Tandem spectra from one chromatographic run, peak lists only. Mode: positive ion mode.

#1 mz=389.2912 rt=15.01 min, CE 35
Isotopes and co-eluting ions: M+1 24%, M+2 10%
232.258	1
260.188	64
261.214	11
302.292	13
303.305	3
330.271	100
331.244	17

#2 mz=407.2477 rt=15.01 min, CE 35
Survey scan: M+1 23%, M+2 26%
216.234	2
274.262	5
284.253	15
285.189	14
330.205	3
343.160	43
348.099	100

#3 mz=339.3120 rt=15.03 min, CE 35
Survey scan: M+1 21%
182.191	1
210.217	53
211.190	6
252.277	9
280.200	100
281.253	16

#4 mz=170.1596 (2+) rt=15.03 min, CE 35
58.155	20
59.168	25
60.192	17
140.645	11
210.247	5
238.225	12
252.238	100
253.244	5
266.263	8
280.242	34

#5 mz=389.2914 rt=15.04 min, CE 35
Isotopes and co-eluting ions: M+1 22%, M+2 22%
232.247	2
260.155	67
302.286	15
330.218	100

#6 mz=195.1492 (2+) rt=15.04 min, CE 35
58.159	13
89.090	40
107.123	63
126.109	21
133.094	41
138.112	39
177.083	24
224.208	47
302.189	100
330.201	44

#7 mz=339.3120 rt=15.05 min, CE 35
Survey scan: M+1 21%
182.224	1
210.231	60
211.220	19
252.269	9
280.229	100
281.203	56

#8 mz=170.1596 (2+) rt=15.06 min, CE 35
58.168	23
59.209	34
60.168	20
140.752	12
238.200	10
252.208	100
253.144	21
266.266	7
280.240	33
281.188	10

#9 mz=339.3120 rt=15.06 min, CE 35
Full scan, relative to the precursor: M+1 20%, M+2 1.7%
182.302	1
210.199	52
252.351	9
280.257	100

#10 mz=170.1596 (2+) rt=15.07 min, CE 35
58.180	20
59.165	31
60.200	18
140.678	12
238.214	11
252.200	100
253.239	14
266.210	7
280.236	30
281.134	8

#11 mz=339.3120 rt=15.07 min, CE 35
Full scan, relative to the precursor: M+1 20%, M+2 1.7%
210.229	55
211.193	12
280.228	100
281.281	32

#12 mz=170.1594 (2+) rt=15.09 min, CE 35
58.169	25
59.204	29
60.188	18
140.725	11
238.259	10
252.187	100
253.303	17
266.274	7
280.238	31
281.222	7

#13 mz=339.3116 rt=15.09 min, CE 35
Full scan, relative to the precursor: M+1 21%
182.208	2
210.199	52
252.349	8
280.230	100

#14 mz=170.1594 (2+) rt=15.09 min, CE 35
58.208	20
59.149	36
60.245	19
140.678	15
238.238	10
252.229	100
253.259	20
266.263	9
280.188	35
281.293	12

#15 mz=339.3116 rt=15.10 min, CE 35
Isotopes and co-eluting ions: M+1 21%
182.230	2
210.240	58
211.227	23
252.253	9
253.305	5
280.224	100
281.250	64

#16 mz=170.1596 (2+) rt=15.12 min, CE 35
58.207	25
59.235	27
60.174	17
140.733	14
238.228	11
252.201	100
253.199	14
266.373	6
280.275	28
281.306	8

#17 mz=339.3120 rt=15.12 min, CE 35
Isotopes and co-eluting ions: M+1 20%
182.241	2
194.381	1
210.178	52
252.305	7
280.211	100

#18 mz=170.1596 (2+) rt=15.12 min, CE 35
58.151	23
59.190	31
60.255	15
140.632	10
238.223	14
252.269	100
253.236	17
266.313	6
280.282	31
281.241	8

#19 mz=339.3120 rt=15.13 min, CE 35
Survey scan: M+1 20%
210.214	61
211.198	28
252.251	8
253.288	5
280.241	100
281.229	73

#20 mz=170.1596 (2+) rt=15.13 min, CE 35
58.173	27
59.194	38
60.204	24
141.233	14
239.237	10
252.205	35
253.228	100
254.208	11
267.252	10
281.241	40

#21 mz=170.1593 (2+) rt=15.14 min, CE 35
58.202	24
59.174	29
60.166	22
140.845	11
238.205	11
252.192	100
253.285	23
266.271	11
280.312	33
281.211	9

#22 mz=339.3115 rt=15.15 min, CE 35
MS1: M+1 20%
182.323	1
210.182	56
252.283	8
280.189	100

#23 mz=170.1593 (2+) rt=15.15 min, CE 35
58.190	27
59.188	33
60.194	21
140.753	16
238.210	15
252.231	100
253.250	14
266.266	7
280.248	32
281.215	6

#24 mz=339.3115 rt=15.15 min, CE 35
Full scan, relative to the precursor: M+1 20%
182.205	2
210.236	58
211.204	17
252.237	8
253.297	4
280.234	100
281.239	43

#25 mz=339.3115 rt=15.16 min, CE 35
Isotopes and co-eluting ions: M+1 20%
210.245	23
211.263	49
212.197	27
253.317	8
280.243	14
281.287	89
282.239	100

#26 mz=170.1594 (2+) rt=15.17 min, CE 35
58.161	23
59.234	29
60.197	17
140.756	10
238.221	10
252.244	100
253.304	17
266.260	8
280.274	34
281.422	8

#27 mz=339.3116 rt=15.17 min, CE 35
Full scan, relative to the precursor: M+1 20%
182.302	1
210.213	50
252.250	8
280.243	100

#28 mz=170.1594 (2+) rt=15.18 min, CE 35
58.203	26
59.131	30
60.155	20
140.665	16
238.154	12
252.199	100
253.222	20
266.305	10
280.250	31
281.341	11

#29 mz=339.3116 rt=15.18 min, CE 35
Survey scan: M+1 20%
210.190	56
211.258	14
252.297	9
280.223	100
281.274	36

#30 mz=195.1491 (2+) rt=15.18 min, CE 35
58.163	12
59.166	8
107.105	68
108.102	3
126.116	28
224.162	52
225.222	4
288.197	100
289.235	11
318.281	6

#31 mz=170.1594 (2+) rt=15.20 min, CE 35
58.180	23
59.185	31
60.179	17
140.786	13
238.285	11
252.243	100
253.173	15
266.206	7
280.278	30
281.333	7

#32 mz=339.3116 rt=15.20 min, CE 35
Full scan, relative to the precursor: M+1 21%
182.228	1
210.219	52
252.241	8
280.223	100

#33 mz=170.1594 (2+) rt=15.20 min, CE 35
58.173	25
59.182	31
60.161	18
140.771	11
238.183	10
252.222	100
253.250	15
266.230	7
280.241	34
281.270	10

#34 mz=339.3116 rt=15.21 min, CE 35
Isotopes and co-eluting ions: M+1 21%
182.187	2
210.236	56
211.218	19
252.280	8
280.308	100
281.245	46

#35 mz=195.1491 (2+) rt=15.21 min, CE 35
58.182	9
59.212	8
107.111	67
126.120	26
224.196	52
225.281	5
232.207	4
288.213	100
289.303	11
318.237	6

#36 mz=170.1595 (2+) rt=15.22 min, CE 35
58.175	22
59.175	33
60.243	18
140.652	8
238.206	10
252.207	100
253.207	18
266.361	8
280.180	35
281.219	6

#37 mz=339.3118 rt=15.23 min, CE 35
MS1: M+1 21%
182.214	1
210.240	52
252.333	7
280.221	100

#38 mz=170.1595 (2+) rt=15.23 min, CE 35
58.138	21
59.175	30
60.202	19
140.696	12
238.353	11
252.215	100
253.276	17
266.262	7
280.254	31
281.312	10

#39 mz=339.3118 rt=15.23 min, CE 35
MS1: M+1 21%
182.221	2
210.226	57
211.197	16
252.278	9
280.217	100
281.262	43

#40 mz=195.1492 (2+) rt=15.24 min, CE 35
58.136	10
59.184	9
107.076	70
108.163	3
126.194	28
224.164	62
225.237	6
288.181	100
289.306	13
318.297	7

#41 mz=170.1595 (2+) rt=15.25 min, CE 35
58.183	22
59.146	32
60.170	17
140.663	12
210.213	6
238.230	7
252.176	100
253.328	17
266.295	9
280.245	30

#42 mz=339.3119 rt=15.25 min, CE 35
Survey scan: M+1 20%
182.243	1
210.222	49
252.303	8
280.253	100

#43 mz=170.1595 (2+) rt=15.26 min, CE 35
58.142	23
59.162	29
60.192	18
140.608	10
238.179	18
252.209	100
253.271	21
266.185	8
280.183	32
281.178	11

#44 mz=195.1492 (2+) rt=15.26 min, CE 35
58.176	10
59.148	6
107.080	68
126.149	26
224.208	57
225.188	4
288.158	100
289.173	14
318.257	7
330.307	3

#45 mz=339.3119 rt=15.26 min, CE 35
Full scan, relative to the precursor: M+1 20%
182.195	1
210.217	56
252.244	9
280.191	100
281.234	47

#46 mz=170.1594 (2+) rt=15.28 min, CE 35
58.162	25
59.215	34
60.211	18
140.649	9
238.208	20
252.208	100
253.176	15
266.333	6
280.235	29
281.238	9

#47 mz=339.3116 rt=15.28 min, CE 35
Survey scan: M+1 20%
182.180	1
210.199	46
252.237	7
280.256	100

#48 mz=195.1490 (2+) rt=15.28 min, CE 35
58.187	9
59.183	10
107.103	67
126.105	24
224.232	56
225.320	4
288.228	100
289.290	11
318.219	6
330.324	3

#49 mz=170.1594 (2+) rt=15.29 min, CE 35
58.205	27
59.165	37
60.182	17
140.822	14
238.231	32
252.206	100
253.213	18
266.244	7
280.232	36
281.315	10

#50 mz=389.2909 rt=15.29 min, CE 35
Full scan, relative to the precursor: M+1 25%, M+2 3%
260.274	1
302.228	4
330.217	100

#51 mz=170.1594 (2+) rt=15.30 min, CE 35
58.157	28
59.176	35
60.271	17
140.823	10
238.194	44
239.195	8
252.194	100
253.214	17
280.244	35
281.233	9

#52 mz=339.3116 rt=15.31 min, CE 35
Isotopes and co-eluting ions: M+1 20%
182.202	1
210.193	39
252.314	6
280.209	100

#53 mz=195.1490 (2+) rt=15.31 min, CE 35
58.174	9
59.178	9
107.077	71
108.155	4
126.219	26
224.197	58
225.256	5
288.237	100
289.298	10
318.302	6

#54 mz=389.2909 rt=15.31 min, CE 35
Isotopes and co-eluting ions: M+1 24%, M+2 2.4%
260.262	1
302.333	4
330.213	100

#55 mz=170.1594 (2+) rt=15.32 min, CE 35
58.159	30
59.151	43
60.216	18
140.639	10
238.228	69
239.294	7
252.216	100
253.230	16
280.233	31
281.233	10

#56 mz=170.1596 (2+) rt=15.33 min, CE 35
58.173	35
59.192	48
60.176	19
140.712	14
238.229	88
239.295	15
252.221	100
253.209	17
266.256	6
280.249	31

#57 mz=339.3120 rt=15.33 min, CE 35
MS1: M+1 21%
210.204	33
252.338	6
280.212	100

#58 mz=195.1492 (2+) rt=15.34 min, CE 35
58.191	9
59.191	8
107.072	61
126.127	25
224.162	57
225.301	4
232.167	3
288.193	100
289.184	10
318.310	5

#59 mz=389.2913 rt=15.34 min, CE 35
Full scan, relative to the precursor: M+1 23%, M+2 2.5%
260.210	1
302.278	4
330.254	100

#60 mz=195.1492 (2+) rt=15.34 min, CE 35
58.141	11
59.171	10
107.081	65
108.134	5
126.165	24
224.214	55
225.196	8
288.220	100
289.144	18
318.270	5

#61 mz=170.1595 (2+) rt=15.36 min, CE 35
58.223	31
59.197	35
60.208	13
140.790	7
238.241	100
239.269	16
252.227	59
253.258	8
266.314	5
280.219	19

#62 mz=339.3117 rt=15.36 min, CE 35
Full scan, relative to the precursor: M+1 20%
182.210	1
210.248	21
252.334	5
280.243	100

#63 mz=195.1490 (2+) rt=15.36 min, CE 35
58.186	9
59.189	8
107.119	64
126.139	22
224.173	50
225.193	4
288.212	100
289.229	11
318.231	6
330.225	3

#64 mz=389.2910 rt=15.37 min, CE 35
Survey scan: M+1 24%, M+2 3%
260.208	1
302.372	4
330.206	100

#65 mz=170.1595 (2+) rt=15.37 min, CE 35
58.201	25
59.154	30
60.264	7
140.713	6
238.173	100
239.177	14
252.197	39
253.165	8
280.210	14
281.309	4

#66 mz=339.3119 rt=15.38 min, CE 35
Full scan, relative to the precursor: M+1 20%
210.199	16
211.244	2
252.281	4
280.196	100
281.311	15

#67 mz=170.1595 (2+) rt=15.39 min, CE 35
58.186	18
59.172	24
60.173	6
140.675	3
238.172	100
239.302	7
252.157	27
266.253	2
280.187	9
282.363	2

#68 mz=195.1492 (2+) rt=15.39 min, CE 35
58.128	9
59.163	9
107.074	71
126.150	26
138.056	4
224.201	53
225.280	5
288.163	100
289.279	11
318.315	8

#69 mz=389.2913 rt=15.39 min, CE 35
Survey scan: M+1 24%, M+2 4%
260.250	1
302.288	3
330.215	100

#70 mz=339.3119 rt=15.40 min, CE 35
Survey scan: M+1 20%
210.199	16
211.226	5
252.283	4
280.309	100
281.213	47

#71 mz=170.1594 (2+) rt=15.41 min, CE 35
58.165	22
59.198	24
60.174	5
140.790	3
238.198	100
239.264	14
252.191	17
253.263	2
280.237	6
281.298	3

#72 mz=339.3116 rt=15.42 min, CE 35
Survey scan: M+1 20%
210.214	9
252.385	3
280.202	100

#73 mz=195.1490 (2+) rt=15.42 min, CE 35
58.166	9
59.177	8
107.097	63
126.149	27
138.085	8
224.221	55
225.328	5
288.169	100
289.172	11
318.297	7

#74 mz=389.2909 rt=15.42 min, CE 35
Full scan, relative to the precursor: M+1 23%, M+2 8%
260.212	1
302.230	4
330.237	100

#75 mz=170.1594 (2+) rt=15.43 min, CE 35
58.163	17
59.169	25
60.163	3
238.172	100
239.225	13
252.203	13
253.154	3
268.276	2
280.213	6
281.189	2

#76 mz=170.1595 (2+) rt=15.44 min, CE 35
58.164	19
59.160	22
60.106	4
89.109	3
140.639	2
238.184	100
239.280	16
252.212	12
253.201	2
280.357	6

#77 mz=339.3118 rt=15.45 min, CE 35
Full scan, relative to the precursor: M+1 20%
210.224	8
252.325	3
280.215	100

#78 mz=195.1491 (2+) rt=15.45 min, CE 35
58.161	8
59.122	8
107.126	65
126.165	26
138.182	13
224.206	56
225.166	4
288.182	100
289.182	9
318.326	5

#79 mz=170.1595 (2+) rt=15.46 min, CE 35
58.182	19
59.177	23
60.159	4
140.646	3
238.176	100
239.191	15
252.211	15
253.248	2
280.240	6
281.122	2

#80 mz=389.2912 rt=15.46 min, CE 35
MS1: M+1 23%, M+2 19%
260.206	2
302.267	5
330.213	100

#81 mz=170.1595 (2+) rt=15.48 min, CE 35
58.204	18
59.177	21
60.191	4
89.114	4
140.923	3
238.190	100
239.236	13
252.203	12
268.310	2
280.262	7

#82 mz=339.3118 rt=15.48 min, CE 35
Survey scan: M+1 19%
210.173	8
252.349	3
280.258	100

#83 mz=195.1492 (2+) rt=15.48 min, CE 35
58.149	11
59.174	9
107.073	72
126.228	29
138.070	24
177.160	7
224.194	60
288.219	100
289.269	13
318.253	8

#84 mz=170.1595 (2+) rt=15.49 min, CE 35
58.140	18
59.150	25
60.204	4
238.197	100
239.200	14
252.202	15
253.317	2
268.328	2
280.244	7
281.256	2

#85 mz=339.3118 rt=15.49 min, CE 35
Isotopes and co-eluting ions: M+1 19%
210.198	11
252.237	4
253.271	3
280.325	100
281.247	80

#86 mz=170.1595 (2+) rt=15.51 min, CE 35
58.154	21
59.186	27
60.284	6
89.097	10
140.622	3
238.182	100
239.268	16
252.200	17
253.290	3
280.257	8

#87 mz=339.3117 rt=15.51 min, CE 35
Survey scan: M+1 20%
210.236	12
252.294	3
280.251	100

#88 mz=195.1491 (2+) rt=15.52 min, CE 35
89.193	10
107.127	69
126.116	28
133.189	11
138.133	47
153.170	11
177.103	12
224.224	53
288.200	100
289.210	9

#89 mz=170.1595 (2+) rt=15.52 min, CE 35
58.171	19
59.162	26
60.186	5
140.683	3
238.192	100
239.217	15
252.189	20
253.193	3
280.301	9
282.272	2

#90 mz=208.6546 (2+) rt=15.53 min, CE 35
127.160	11
130.121	100
131.126	4
166.958	5
179.173	6
191.040	4
192.995	7
200.253	29
270.167	57
345.216	7

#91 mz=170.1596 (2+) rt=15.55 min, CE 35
58.166	21
59.190	29
60.268	8
72.134	4
89.214	18
140.873	5
238.183	100
239.279	15
252.269	30
280.259	15

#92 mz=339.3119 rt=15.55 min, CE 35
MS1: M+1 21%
210.187	15
252.289	3
280.246	100

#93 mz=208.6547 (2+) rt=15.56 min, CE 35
127.150	13
130.080	100
131.140	5
166.989	7
185.119	6
191.091	6
193.008	11
200.214	30
270.193	57
345.225	8

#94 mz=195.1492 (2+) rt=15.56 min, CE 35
89.209	19
107.098	72
126.207	27
133.088	19
138.096	98
153.083	26
177.114	26
224.229	57
288.153	100
289.215	14

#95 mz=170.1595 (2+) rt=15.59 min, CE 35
58.173	26
59.160	34
60.164	11
72.122	9
89.130	40
238.207	100
239.179	20
252.156	47
253.193	10
280.291	16

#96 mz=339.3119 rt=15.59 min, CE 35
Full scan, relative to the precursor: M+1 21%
210.194	21
252.337	4
280.194	100

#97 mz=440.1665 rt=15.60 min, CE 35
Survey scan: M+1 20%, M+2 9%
136.083	1
165.149	4
182.180	23
248.067	1
293.190	2
294.157	1
311.144	100
422.309	2

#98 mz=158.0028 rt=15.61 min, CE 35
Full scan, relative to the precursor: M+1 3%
107.036	27
114.092	1
117.019	100
140.113	1

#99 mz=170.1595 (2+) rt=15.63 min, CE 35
58.129	27
59.175	36
60.173	15
72.169	15
89.220	83
238.219	100
239.232	13
252.227	70
253.229	15
280.268	26

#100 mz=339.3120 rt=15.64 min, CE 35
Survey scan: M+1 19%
210.193	26
252.332	6
280.228	100

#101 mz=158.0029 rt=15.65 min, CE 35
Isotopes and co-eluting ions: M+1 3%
107.028	28
114.183	1
117.023	100
140.240	1

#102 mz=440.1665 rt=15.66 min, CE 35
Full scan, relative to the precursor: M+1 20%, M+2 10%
165.087	5
182.053	23
248.191	1
265.039	1
293.246	1
294.239	1
311.191	100
377.044	1
422.182	3

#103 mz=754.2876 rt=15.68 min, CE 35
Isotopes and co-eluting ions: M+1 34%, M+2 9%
276.055	27
293.988	4
478.445	8
479.047	100
479.989	1

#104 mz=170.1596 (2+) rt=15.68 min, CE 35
58.166	32
59.187	46
60.208	18
140.669	13
182.207	7
238.222	92
239.296	11
252.173	100
253.198	8
280.263	38

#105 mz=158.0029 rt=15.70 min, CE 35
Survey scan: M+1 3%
107.025	29
114.130	1
117.039	100
140.218	1

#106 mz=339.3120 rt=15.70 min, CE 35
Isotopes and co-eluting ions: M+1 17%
182.286	1
210.260	34
252.323	6
280.225	100

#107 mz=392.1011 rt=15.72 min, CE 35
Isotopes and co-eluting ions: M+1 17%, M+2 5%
126.090	5
144.123	100
145.187	7
149.016	14
167.101	3
278.931	5
306.158	52
307.092	8
348.108	14
374.121	9

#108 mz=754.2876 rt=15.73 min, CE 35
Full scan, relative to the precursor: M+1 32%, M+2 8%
276.039	30
293.981	6
479.005	100

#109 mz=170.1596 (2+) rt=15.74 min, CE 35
58.184	29
59.198	37
60.212	15
128.968	10
140.737	16
238.222	67
239.197	10
252.192	100
266.250	10
280.219	32

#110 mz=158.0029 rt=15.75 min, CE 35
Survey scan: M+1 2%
107.039	28
116.998	100
140.047	1

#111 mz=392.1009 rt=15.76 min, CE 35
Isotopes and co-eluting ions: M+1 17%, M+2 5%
126.153	5
144.064	100
145.078	7
149.134	4
278.844	2
306.102	51
307.188	7
348.140	15
349.170	2
374.071	10

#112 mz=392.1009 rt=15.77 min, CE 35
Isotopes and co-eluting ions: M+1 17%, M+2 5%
126.123	5
144.102	100
145.099	9
187.173	1
306.166	48
307.203	8
348.064	16
349.121	3
374.044	9
375.173	2

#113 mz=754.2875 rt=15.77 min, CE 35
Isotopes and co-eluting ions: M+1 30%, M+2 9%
276.170	24
294.004	5
479.102	100
633.101	1

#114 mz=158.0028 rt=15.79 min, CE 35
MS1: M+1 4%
107.016	28
114.136	1
117.051	100

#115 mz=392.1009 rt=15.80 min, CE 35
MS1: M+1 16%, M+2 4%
126.155	4
144.080	100
145.044	7
149.045	7
279.167	2
306.075	50
307.139	6
348.150	15
349.109	2
374.161	9

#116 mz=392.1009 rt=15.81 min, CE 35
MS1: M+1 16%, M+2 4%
126.166	5
144.138	100
145.104	5
306.185	49
307.132	5
348.145	15
349.226	2
374.096	10
375.197	1

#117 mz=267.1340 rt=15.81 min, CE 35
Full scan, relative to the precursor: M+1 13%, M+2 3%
121.075	100
138.062	78
221.090	13
248.997	3
250.115	100

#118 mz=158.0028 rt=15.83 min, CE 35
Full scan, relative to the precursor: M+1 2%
107.018	32
113.973	1
117.036	100
140.026	1

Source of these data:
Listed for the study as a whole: Physcomitrium patens, blank sample
Mass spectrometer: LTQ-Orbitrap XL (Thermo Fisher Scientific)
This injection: organism: Physcomitrium patens; tissue: gametophore; strain: Gransden; treatment: 18O treatment
Title: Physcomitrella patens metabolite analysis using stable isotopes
